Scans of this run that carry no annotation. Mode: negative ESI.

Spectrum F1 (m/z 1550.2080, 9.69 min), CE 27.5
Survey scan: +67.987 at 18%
Mz 131.7158, int 6
Mz 140.7901, int 6
Mz 148.3538, int 6
Mz 152.0387, int 7
Mz 158.9691, int 9
Mz 176.0612, int 7
Mz 184.1156, int 8
Mz 214.1694, int 7
Mz 241.2186, int 42
Mz 255.6618, int 8
Mz 288.2922, int 100
Mz 380.6535, int 10
Mz 466.2920, int 11
Mz 674.0439, int 15
Mz 737.5903, int 39

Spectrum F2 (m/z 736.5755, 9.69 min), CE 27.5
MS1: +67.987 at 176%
Mz 57.0513, int 4
Mz 68.9918, int 5
Mz 91.9756, int 25
Mz 121.8583, int 5
Mz 174.9301, int 5
Mz 241.2179, int 29
Mz 255.2331, int 7
Mz 287.2864, int 100
Mz 291.7761, int 6
Mz 430.9001, int 6

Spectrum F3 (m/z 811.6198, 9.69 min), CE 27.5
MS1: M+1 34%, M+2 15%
Mz 91.9736, int 66
Mz 91.9798, int 14
Mz 210.2676, int 6
Mz 241.2183, int 34
Mz 259.2444, int 7
Mz 260.2464, int 8
Mz 288.2930, int 74
Mz 302.3083, int 7
Mz 303.2328, int 100
Mz 304.2368, int 72
Mz 404.4433, int 6
Mz 464.3148, int 7
Mz 465.3191, int 18
Mz 466.2966, int 7

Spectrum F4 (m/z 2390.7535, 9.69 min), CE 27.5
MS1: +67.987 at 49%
Mz 167.5967, int 8
Mz 169.2165, int 12
Mz 241.0135, int 16
Mz 264.9480, int 11
Mz 283.2639, int 18
Mz 303.2328, int 24
Mz 400.2425, int 12
Mz 537.5455, int 13
Mz 559.3302, int 14
Mz 581.3116, int 21
Mz 612.4783, int 14
Mz 885.5491, int 100
Mz 886.5580, int 28

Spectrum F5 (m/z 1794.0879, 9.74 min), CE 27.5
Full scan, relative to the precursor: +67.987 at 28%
Mz 152.9969, int 11
Mz 223.0021, int 5
Mz 241.0128, int 39
Mz 247.4521, int 4
Mz 283.2641, int 38
Mz 284.2707, int 7
Mz 297.0397, int 6
Mz 303.2326, int 37
Mz 419.2587, int 16
Mz 432.3739, int 4
Mz 446.3744, int 5
Mz 581.3115, int 20
Mz 599.3236, int 5
Mz 853.8845, int 6
Mz 885.5530, int 100
Mz 886.5505, int 44
Mz 1012.1653, int 6
Mz 1420.7665, int 7
Mz 1563.8981, int 7

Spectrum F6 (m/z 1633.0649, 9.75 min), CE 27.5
Mz 144.8395, int 5
Mz 152.9968, int 7
Mz 224.3966, int 7
Mz 235.7460, int 7
Mz 241.0130, int 23
Mz 283.2653, int 31
Mz 303.2336, int 31
Mz 320.7606, int 7
Mz 419.2559, int 12
Mz 470.5825, int 9
Mz 581.3138, int 11
Mz 730.9128, int 10
Mz 801.9062, int 10
Mz 885.5528, int 100

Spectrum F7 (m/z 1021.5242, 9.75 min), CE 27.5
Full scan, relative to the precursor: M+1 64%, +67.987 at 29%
Mz 70.9109, int 8
Mz 91.9766, int 37
Mz 241.0128, int 39
Mz 283.2642, int 40
Mz 303.2333, int 53
Mz 419.2576, int 15
Mz 581.3088, int 22
Mz 621.2964, int 9
Mz 885.5515, int 100
Mz 1015.8588, int 12

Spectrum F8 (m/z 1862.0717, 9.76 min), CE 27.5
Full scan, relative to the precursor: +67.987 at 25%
Mz 147.8618, int 11
Mz 172.5585, int 11
Mz 178.6937, int 15
Mz 183.0542, int 15
Mz 227.7460, int 16
Mz 233.5626, int 16
Mz 241.0133, int 25
Mz 247.1246, int 18
Mz 303.2316, int 23
Mz 378.7820, int 19
Mz 467.0783, int 25
Mz 563.3650, int 26
Mz 587.8012, int 21
Mz 885.5475, int 100
Mz 1609.7850, int 25

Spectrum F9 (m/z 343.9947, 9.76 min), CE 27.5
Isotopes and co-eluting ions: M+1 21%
Mz 51.0578, int 19
Mz 91.9753, int 37
Mz 256.0174, int 50
Mz 300.0044, int 100
Mz 343.9970, int 57

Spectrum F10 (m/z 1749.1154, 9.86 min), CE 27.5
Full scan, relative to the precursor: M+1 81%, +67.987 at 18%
Mz 126.7113, int 16
Mz 133.1117, int 18
Mz 138.5185, int 19
Mz 163.3600, int 20
Mz 177.7008, int 23
Mz 202.4369, int 25
Mz 217.0577, int 23
Mz 241.0128, int 53
Mz 295.5587, int 24
Mz 303.2322, int 46
Mz 304.0213, int 26
Mz 334.5173, int 31
Mz 419.2565, int 42
Mz 438.8858, int 30
Mz 439.0114, int 33
Mz 581.3141, int 44
Mz 861.5476, int 64
Mz 862.5607, int 56
Mz 885.5510, int 100
Mz 1246.8816, int 37
Mz 1524.7933, int 37

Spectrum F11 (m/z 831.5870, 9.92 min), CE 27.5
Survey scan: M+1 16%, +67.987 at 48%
Mz 82.9220, int 22
Mz 91.9759, int 100
Mz 155.0285, int 23
Mz 255.2306, int 37
Mz 256.2360, int 36
Mz 305.2492, int 37
Mz 306.2530, int 88
Mz 307.2545, int 51
Mz 447.9351, int 24
Mz 710.5872, int 25
Mz 806.7211, int 27

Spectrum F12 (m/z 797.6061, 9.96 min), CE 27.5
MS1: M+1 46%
Mz 91.9764, int 4
Mz 241.2179, int 35
Mz 288.2927, int 100
Mz 466.2932, int 4
Mz 737.5856, int 6

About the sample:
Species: Mus musculus
Instrument: Thermo Q Exactive Orbitrap
Study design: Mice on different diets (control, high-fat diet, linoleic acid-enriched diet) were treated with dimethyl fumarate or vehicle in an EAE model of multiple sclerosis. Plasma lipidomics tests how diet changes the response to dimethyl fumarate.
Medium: control diet
Treatment: dimethyl fumarate
Material: blood plasma
Sample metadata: sample source: Plasma; diet: ctrl
Data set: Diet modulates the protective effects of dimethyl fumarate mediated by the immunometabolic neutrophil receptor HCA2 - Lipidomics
